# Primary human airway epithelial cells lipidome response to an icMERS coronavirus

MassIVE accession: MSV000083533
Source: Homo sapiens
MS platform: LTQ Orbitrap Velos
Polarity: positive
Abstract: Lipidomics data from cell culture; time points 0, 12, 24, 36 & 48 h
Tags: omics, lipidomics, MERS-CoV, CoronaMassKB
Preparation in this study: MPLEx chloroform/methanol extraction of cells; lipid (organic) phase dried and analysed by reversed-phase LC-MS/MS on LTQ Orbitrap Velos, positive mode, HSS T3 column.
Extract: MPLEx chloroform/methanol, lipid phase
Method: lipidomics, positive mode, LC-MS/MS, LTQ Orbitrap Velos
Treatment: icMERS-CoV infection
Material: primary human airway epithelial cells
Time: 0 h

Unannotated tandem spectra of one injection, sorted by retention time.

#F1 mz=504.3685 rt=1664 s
strong (>30%): 487.4020
medium (5-30%): 361.2253 486.5331
weak (<5%): 251.1591 377.2559 378.2192 443.4430 461.3520

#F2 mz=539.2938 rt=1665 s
strong (>30%): 503.3505 506.1317 521.3193 522.1812
medium (5-30%): 282.0680 283.1595 284.0540 295.1354 313.2374 325.1464 345.2147 426.4637 483.2130 491.5544

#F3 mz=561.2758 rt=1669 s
strong (>30%): 420.3211 543.4738
medium (5-30%): 305.2629 365.2383 367.3309 441.3552 467.4324 483.4211 485.4027 501.3932 503.3779 526.4368 542.5183 544.4560

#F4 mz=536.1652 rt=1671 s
strong (>30%): 149.0446 281.0506 299.0612 415.0358
medium (5-30%): 117.0698 167.0551 221.0839 223.0632 239.0945 341.0172 344.9759 359.0279 395.3152
weak (<5%): 503.1071

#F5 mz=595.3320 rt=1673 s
strong (>30%): 537.4087 577.3101 578.3245
medium (5-30%): 251.2054 409.1640 457.4281 510.3691 519.3394 521.3894 535.4911 539.3672 563.3469 567.4830 586.9194

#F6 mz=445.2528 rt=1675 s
strong (>30%): 207.0467 221.1055 237.0786 309.1437 327.2207 427.2894 429.1126
medium (5-30%): 131.0118 223.0754 325.1948 349.2853 367.2193 389.2182 428.2793

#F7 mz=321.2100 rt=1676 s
strong (>30%): 303.2412
medium (5-30%): 123.1354 137.1524 177.0974 195.1635 237.2311 243.1049 265.2173 275.2419 277.2797 279.1906 285.1879 302.2519 304.2276

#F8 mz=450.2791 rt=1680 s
strong (>30%): 207.1351 415.2769
medium (5-30%): 337.2567 432.4228 433.3535
weak (<5%): 117.0746

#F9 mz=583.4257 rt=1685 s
strong (>30%): 527.3627 565.4464 566.4819
medium (5-30%): 300.9940 457.5486 460.4992 498.3623 523.0649 525.4529 526.4321 537.5484 541.3535 547.4739 564.6225

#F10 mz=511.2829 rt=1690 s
strong (>30%): 142.8665
medium (5-30%): 493.2981 494.4631
weak (<5%): 451.3217 453.4124

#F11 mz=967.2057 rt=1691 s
strong (>30%): 684.2844 879.5447 882.6621 907.8575 908.8273 949.7311
medium (5-30%): 402.2473 661.4794 685.5763 906.6724 909.7520 922.5031 931.5500 948.7432

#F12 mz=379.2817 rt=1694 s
strong (>30%): 361.2574
medium (5-30%): 249.1660 319.3462 321.2200 323.2020 333.2974 362.0979
weak (<5%): 177.1154 179.0905 181.1939 295.1733 305.2760 335.3695

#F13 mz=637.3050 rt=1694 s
strong (>30%): 525.1795 581.2416
medium (5-30%): 337.0230 393.0854 637.3034
weak (<5%): 184.0730 469.1168

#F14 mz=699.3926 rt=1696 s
strong (>30%): 417.2573 511.4237 579.5897 584.4741 600.8921 601.6937 625.5981 639.5252 640.5792 641.4477 663.4214 680.8624 681.5169 682.3914

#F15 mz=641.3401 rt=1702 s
strong (>30%): 193.0319 313.0828 401.2086 521.3239
medium (5-30%): 190.9936 295.1100 297.1268 397.2207 399.1773 501.2466 503.3305 519.2745 623.4153 624.3395

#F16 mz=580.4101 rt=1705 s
strong (>30%): 496.4048
medium (5-30%): 497.3683 524.4152 525.2244 562.4326
weak (<5%): 563.3259

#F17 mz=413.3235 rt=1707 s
strong (>30%): 309.2209 328.2321 335.1934 395.3110
medium (5-30%): 117.0937 245.1591 269.2455 287.0992 301.2460 355.2924 357.3326 377.4102 394.2889 396.3506

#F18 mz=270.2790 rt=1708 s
strong (>30%): 228.2909 252.2212 253.1649
medium (5-30%): 127.1025 151.1046 158.1586 166.2044 169.2104 210.1809 211.0495 213.1497 224.1435 234.1703 235.2273

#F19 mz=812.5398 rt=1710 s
strong (>30%): 207.9005 605.5757 627.5762 714.6906 725.5575
medium (5-30%): 183.9294 645.5948 726.5890 727.5366 753.6389 794.5215 795.4608
weak (<5%): 454.2508 528.4397

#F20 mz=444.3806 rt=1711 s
strong (>30%): 323.2041 384.4315 426.3837 427.2823
medium (5-30%): 250.1637 318.3503 324.2981 325.3828 370.2650 386.3708 388.3126 398.4041 408.3612 409.3865

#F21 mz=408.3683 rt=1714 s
strong (>30%): 221.1440 250.1910 266.1988 362.3456 390.3545 391.3515
medium (5-30%): 220.2016 222.2343 249.1670 278.2515 294.2441 348.2486 349.2885 406.4387

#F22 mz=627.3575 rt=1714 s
strong (>30%): 117.0694 164.9234 165.1779 184.0706 283.2628 339.3757 345.1747 457.4158 467.2480 575.7833

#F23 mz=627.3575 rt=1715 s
strong (>30%): 609.3809 610.3044
medium (5-30%): 222.8285 345.1869 457.4932 515.3510 539.4059 542.4151 567.4156 569.4929 582.4741 584.4036 591.4225 592.4444

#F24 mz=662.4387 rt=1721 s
strong (>30%): 644.5186
medium (5-30%): 184.0502 521.4852
weak (<5%): 645.5490

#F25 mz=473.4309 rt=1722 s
strong (>30%): 455.3790
medium (5-30%): 237.1971 279.0867 331.1064 333.3239 335.1581 341.3033 353.2146 369.2987 413.2838 417.2701 429.3289 437.4245 456.3662

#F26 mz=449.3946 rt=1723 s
strong (>30%): 295.2881 431.3188 432.2738
medium (5-30%): 255.1495 309.2053 329.2116 361.2305 389.2074 391.2891 393.1913 403.4413 413.3689 414.2195 421.4140

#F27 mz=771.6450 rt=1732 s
strong (>30%): 630.7529 753.6431
medium (5-30%): 599.6483 649.3791 673.6626 674.4896 686.6040 697.2031 711.6674 712.6367 713.7170 734.5847 736.7141 754.7367

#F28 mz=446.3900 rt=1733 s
strong (>30%): 428.3381 429.3024 430.1263
medium (5-30%): 105.0218 207.0725 208.2042 220.1426 310.2231 324.3048 326.2649 328.2220 342.1820 350.2580 368.3386

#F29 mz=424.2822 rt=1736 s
strong (>30%): 237.1678 266.1483
medium (5-30%): 265.1589 282.1787 310.1354 378.3168 406.3861 407.3469 422.3267
weak (<5%): 236.1851 405.4477

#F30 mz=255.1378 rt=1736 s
strong (>30%): 237.1534
medium (5-30%): 195.1592 209.1494 219.1305 227.2585 236.2532 238.1900
weak (<5%): 123.0645 153.1586 157.0965 197.1120 199.2266 213.1268 220.2050

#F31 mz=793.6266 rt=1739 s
strong (>30%): 606.6328 608.6840 775.6146 776.6124
medium (5-30%): 509.2931 607.5928 652.5985 653.7954 695.6825 708.6101 733.5511 749.7340 750.8256 757.5322

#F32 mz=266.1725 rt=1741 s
strong (>30%): 247.1947 248.1690
medium (5-30%): 151.1499 152.1151 165.1015 166.1812 167.1479 178.1325 194.2260 203.1426 206.1634 208.1235 220.1537 249.1542

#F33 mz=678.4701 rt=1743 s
strong (>30%): 184.0486
medium (5-30%): 276.0875 660.5367 661.5010 678.4703

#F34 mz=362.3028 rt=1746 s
strong (>30%): 327.2084 344.3236 345.2091
medium (5-30%): 220.1709 229.1989 236.1678 250.2008 285.2626 286.3288 299.2505 302.1888 307.2206 309.0814 326.3277

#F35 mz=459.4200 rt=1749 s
strong (>30%): 403.2027
medium (5-30%): 347.1400 459.4213

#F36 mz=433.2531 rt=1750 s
strong (>30%): 117.0259 207.0490 355.1788 415.2779
medium (5-30%): 167.0326 219.0827 233.0286 235.1038 259.1138 311.1856 313.2254 320.8629 322.8945 337.1629

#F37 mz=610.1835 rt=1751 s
strong (>30%): 355.0698
medium (5-30%): 149.0447 221.0843 239.0947 281.0508 285.0093 299.0614 400.9841 415.0361 418.9947
weak (<5%): 167.0552 344.9766

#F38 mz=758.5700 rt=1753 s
strong (>30%): 184.0162 281.0128 503.1209
medium (5-30%): 341.0215 429.1240 504.2931 740.6371 741.5513
weak (<5%): 355.1194 700.5184

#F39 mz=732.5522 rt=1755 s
strong (>30%): 184.0156
medium (5-30%): 255.1924 315.2425 455.3735 515.3942 655.4811 714.5331 715.5497
weak (<5%): 647.1781 674.5768

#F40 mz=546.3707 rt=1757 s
strong (>30%): 104.1068 348.1736 442.2141 487.2791
medium (5-30%): 126.0134 133.0860 146.9816 174.1725 184.0722 223.0593 247.2050 291.2302 393.2312 476.1276

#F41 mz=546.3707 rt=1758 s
strong (>30%): 528.4382 529.4048
medium (5-30%): 348.2716 403.3403 442.2393 459.3159 461.3691 486.4431 487.4053 488.4041 510.4676 511.3203 527.6514
weak (<5%): 503.3625

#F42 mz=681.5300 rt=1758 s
strong (>30%): 133.0856 184.0729 594.4259
medium (5-30%): 102.1274 117.0907 177.1121 185.0766 186.0774 221.1369 510.3687 511.2982
weak (<5%): 97.1008 131.0695 376.2598

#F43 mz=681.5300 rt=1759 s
strong (>30%): 594.5124
medium (5-30%): 547.1389 663.4796 673.0166 673.6802
weak (<5%): 595.4564 596.4199 621.5344 623.5271

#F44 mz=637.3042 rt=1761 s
strong (>30%): 525.1784 581.2392
medium (5-30%): 133.0856 184.0727 337.0232 353.1869 393.0851 469.1151
weak (<5%): 177.1113

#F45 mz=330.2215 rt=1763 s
strong (>30%): 330.2210
medium (5-30%): 312.3257
weak (<5%): 95.0854 109.1010 209.0947 210.0990 282.3153 294.3150

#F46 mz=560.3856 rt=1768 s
strong (>30%): 419.3611 542.4402 543.3748 560.3818
medium (5-30%): 420.2993 441.2667 461.3307 475.3943 500.3240 501.3770 502.3372 516.4243 524.4233 541.6673

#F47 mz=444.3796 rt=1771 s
strong (>30%): 426.4341 427.2463
medium (5-30%): 180.1449 257.3246 284.2730 307.2186 324.2607 325.3822 347.3826 359.0116 384.3575 385.2946 409.3547 429.3184

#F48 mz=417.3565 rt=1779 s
strong (>30%): 167.0329 361.1490 399.3314
medium (5-30%): 119.0704 131.0117 149.0263 209.0832 293.1828 297.2078 307.2809 359.3745 381.3167 398.4544 400.2090

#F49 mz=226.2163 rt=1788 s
strong (>30%): 166.0690 167.1225 191.1460 208.1420 209.2041
medium (5-30%): 86.0755 100.0970 141.0651 150.0739 167.9937 173.1560 180.1007
weak (<5%): 142.1017 155.1570

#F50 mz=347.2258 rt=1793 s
strong (>30%): 328.3590 329.3227
medium (5-30%): 207.1736 227.2797 254.1918 255.1625 263.2775 287.1391 289.1509 291.1493 311.3270 312.2596 319.3229 330.1559

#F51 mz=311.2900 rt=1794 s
strong (>30%): 233.1756 293.3072
medium (5-30%): 105.0564 143.1342 151.1087 167.1220 181.0556 191.2053 205.1140 207.1640 219.1967 237.1838 251.2574 275.3331

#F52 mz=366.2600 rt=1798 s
strong (>30%): 348.3643 349.2910
medium (5-30%): 123.1660 240.1816 268.2176 282.3039 306.3297 307.3221 308.2397 310.2954 322.3664 324.2476 330.3744 338.3488

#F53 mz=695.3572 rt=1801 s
strong (>30%): 102.1276
medium (5-30%): 184.0727

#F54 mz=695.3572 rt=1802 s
strong (>30%): 637.4573 677.5364
medium (5-30%): 387.2185 571.5002 575.4553 583.4229 594.5330 597.6237 601.4818 610.3619 635.5415 636.5784 676.7822 678.5130

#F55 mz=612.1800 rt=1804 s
strong (>30%): 149.0445 221.0840 239.0947 285.0090 286.0091 287.0061 299.0605 355.0694 356.0694 357.0666
medium (5-30%): 223.0802 281.0500 301.0585 420.9925

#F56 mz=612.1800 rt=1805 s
strong (>30%): 355.0560 356.0645 357.0408 595.4756
medium (5-30%): 373.1610 579.1953 593.5607 594.5248
weak (<5%): 221.0650 281.0145 283.0726 417.0142 527.2867 554.2997

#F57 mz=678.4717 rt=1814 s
strong (>30%): 184.0954 661.5607
medium (5-30%): 593.1764 594.2136 620.6080 643.5775 660.4535
weak (<5%): 617.5168 618.4095

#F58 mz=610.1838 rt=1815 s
strong (>30%): 355.0695
medium (5-30%): 149.0446 167.0552 221.0840 239.0946 281.0507 285.0092 299.0611 400.9842 415.0357 418.9945
weak (<5%): 344.9762

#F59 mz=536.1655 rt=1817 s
strong (>30%): 149.0447 281.0508 299.0614 415.0359
medium (5-30%): 117.0698 167.0552 221.0842 223.0633 239.0949 341.0171 344.9762 359.0281
weak (<5%): 225.0428 326.9655

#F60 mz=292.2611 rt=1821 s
strong (>30%): 274.1947 275.1372
medium (5-30%): 131.1465 138.1777 165.1429 169.2084 180.1105 187.1738 229.1434 231.8607 234.1282 236.1817 248.2350 257.2040

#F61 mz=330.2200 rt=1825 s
strong (>30%): 312.3260
medium (5-30%): 95.0856 268.2995 282.3148 294.3156
weak (<5%): 109.1011 210.0998

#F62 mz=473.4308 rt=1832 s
strong (>30%): 279.1788 455.3284
medium (5-30%): 237.1999 278.1829 335.2825 341.2738 347.3021 369.2250 388.3517 413.2827 415.4207 417.2555 437.4163 456.3156

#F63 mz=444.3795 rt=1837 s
strong (>30%): 300.3694 426.4301 427.3664
medium (5-30%): 180.1837 205.2322 243.1818 311.3877 312.1888 384.3503 385.2108 386.3513 400.4091 408.6573 437.7423

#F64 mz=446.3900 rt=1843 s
strong (>30%): 428.4274 429.3875 430.1541
medium (5-30%): 207.1616 226.2293 320.3414 324.3498 341.1379 350.3251 361.2894 388.3983 390.3358 410.1449 411.2774

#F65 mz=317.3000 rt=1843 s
strong (>30%): 93.0381 299.2843
medium (5-30%): 75.0085 135.1573 149.0849 177.2033 191.2066 205.2088 261.3066 300.2217
weak (<5%): 107.0740 233.2632 247.2040 256.7732

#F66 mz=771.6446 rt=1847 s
strong (>30%): 630.6769 673.7109 711.3867 753.4934 754.5342
medium (5-30%): 184.0865 599.6441 686.6697 687.4976 712.5842 713.6530 727.4557 728.5332 735.6017

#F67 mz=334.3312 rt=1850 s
strong (>30%): 317.3251
medium (5-30%): 184.2001 198.1695 212.2633 224.2068 250.2414 252.2310 264.3209 278.3303 299.2660 316.3081
weak (<5%): 123.0795 210.2025 236.2754

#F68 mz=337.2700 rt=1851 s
strong (>30%): 337.2709
weak (<5%): 91.0542 95.0855 97.1012 109.1011 111.1168 123.1169 135.1168 137.1329 178.1575 249.1451 301.2883 307.2800 319.2975

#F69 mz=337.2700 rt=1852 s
strong (>30%): 307.3492 319.3097
medium (5-30%): 95.1266 109.1153 151.1412 193.1523 245.1882 253.3121 263.3069 277.3277 281.2627 291.2623 301.2657 320.3293

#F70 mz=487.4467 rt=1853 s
strong (>30%): 431.2245 445.2601 469.3921 470.4050
medium (5-30%): 207.0756 321.1836 353.2108 361.2394 399.2255 409.1567 427.3014 429.2033 451.4595 452.3631

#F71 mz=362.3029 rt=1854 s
strong (>30%): 137.0212 314.3512 344.1992 345.1617
medium (5-30%): 101.0432 119.0800 138.0096 159.0609 221.1743 251.1757 288.3099 304.2028 317.2417 327.2892

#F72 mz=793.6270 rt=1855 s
strong (>30%): 608.6353 733.6001 775.5801
medium (5-30%): 465.4224 606.6688 607.7408 652.6679 695.5265 699.1716 708.2507 730.4712 747.8367 749.5957 776.5431

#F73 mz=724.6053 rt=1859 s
strong (>30%): 184.0732 609.4321
medium (5-30%): 115.0752 117.0695 137.1436 146.9131 146.9822 164.0078 354.3659 555.8215 572.1773 604.5320 626.5227 681.4848

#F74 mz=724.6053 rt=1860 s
strong (>30%): 626.6060 627.6125 666.5771 681.6195 689.4221 706.5748 707.5330
medium (5-30%): 335.3575 539.3337 600.7246 605.4694 609.5333 639.5138 664.5745

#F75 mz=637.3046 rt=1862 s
strong (>30%): 581.3016
medium (5-30%): 619.4853
weak (<5%): 496.4600

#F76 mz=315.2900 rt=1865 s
strong (>30%): 117.0775 297.1970
medium (5-30%): 193.0920 195.0892 241.2852 259.0952 284.2701
weak (<5%): 121.0520 203.1998 255.1736 269.3102 283.3245 287.2819 298.3114

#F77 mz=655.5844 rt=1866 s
strong (>30%): 638.4841 639.4670
medium (5-30%): 414.2971 415.3238 516.5447 536.4169 537.5143 544.4478 572.4190 596.5358 598.5490 620.4509 621.5289 640.3804

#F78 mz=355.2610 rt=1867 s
strong (>30%): 336.3908 337.3511
medium (5-30%): 233.2137 235.1925 267.1558 281.2314 295.3470 299.1411 309.3374 310.3738 319.3863 320.3383 338.3215
weak (<5%): 251.3025

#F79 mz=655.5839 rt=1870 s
strong (>30%): 638.3881
medium (5-30%): 207.2375 221.2119 309.2734 311.3348 415.3774 515.3857 535.4777 544.5706 599.4036 637.4413
weak (<5%): 533.5156 570.4847 600.3080

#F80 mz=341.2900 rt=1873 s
strong (>30%): 323.3412
medium (5-30%): 183.2290 193.1595 209.1235 211.1617 219.2231 221.2531 237.2121 253.2402 267.2572 281.2776 299.3572 306.3056 324.3933

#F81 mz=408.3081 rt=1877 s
strong (>30%): 221.2169 249.2162 250.2173 266.2184 362.3704 390.3962 391.3867
medium (5-30%): 136.0817 220.2055 222.2056 294.2525 334.2916 348.3579 372.3802

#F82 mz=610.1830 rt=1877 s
strong (>30%): 355.0693
medium (5-30%): 149.0445 167.0549 221.0838 239.0943 281.0504 285.0089 299.0610 344.9759 400.9839 415.0355 418.9944
weak (<5%): 307.1885 526.3630

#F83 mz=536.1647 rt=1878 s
strong (>30%): 149.0446 281.0505 299.0611 415.0356
medium (5-30%): 117.0697 167.0550 221.0838 223.0632 239.0942 341.0170 344.9758 359.0277
weak (<5%): 225.0423 326.9652

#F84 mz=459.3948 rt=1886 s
strong (>30%): 328.3436 339.2122 403.1823 441.3397 442.3492
medium (5-30%): 207.1001 328.9878 337.2827 371.2776 375.3071 381.2049 399.3438 401.4062 415.3375

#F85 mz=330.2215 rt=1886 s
strong (>30%): 312.3254
medium (5-30%): 95.0855 209.0947 210.0985 212.2379 213.2399 268.3006 282.3143 294.3137
weak (<5%): 91.0544 129.0702 156.1737 320.1190

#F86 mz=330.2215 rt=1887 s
strong (>30%): 312.3484
medium (5-30%): 210.1831 270.2759 313.2466
weak (<5%): 209.1100 295.2752

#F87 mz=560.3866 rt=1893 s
strong (>30%): 419.4572 500.4668 525.3677 542.5509 543.4305
medium (5-30%): 433.8938 448.4646 475.0652 476.2592 497.3156 502.5405 515.3985 541.4849 544.2773

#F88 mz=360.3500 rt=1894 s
strong (>30%): 115.0537 342.2062 343.2749
medium (5-30%): 85.0916 97.1290 99.1044 111.1319 191.0806 256.1947 297.3095 304.2747 305.1078 314.3360 325.1166

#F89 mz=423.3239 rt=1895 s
strong (>30%): 140.0763 405.3479
medium (5-30%): 349.3857 363.0734 365.3441 367.2353 377.3952 387.3868 406.2956
weak (<5%): 311.2070 321.2179 379.2918 381.4250 391.2827

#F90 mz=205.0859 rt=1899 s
strong (>30%): 145.0578 149.1364 163.0963 187.1641
medium (5-30%): 81.1177 108.8525 159.1653 161.8386 164.0656 177.0900 202.0914
weak (<5%): 150.1606 161.1498

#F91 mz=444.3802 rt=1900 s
strong (>30%): 300.3315 311.3022 426.3804 427.3120
medium (5-30%): 325.3559 326.2859 339.3701 340.2973 359.1676 381.2975 384.3313 402.3528 408.3755 409.2655
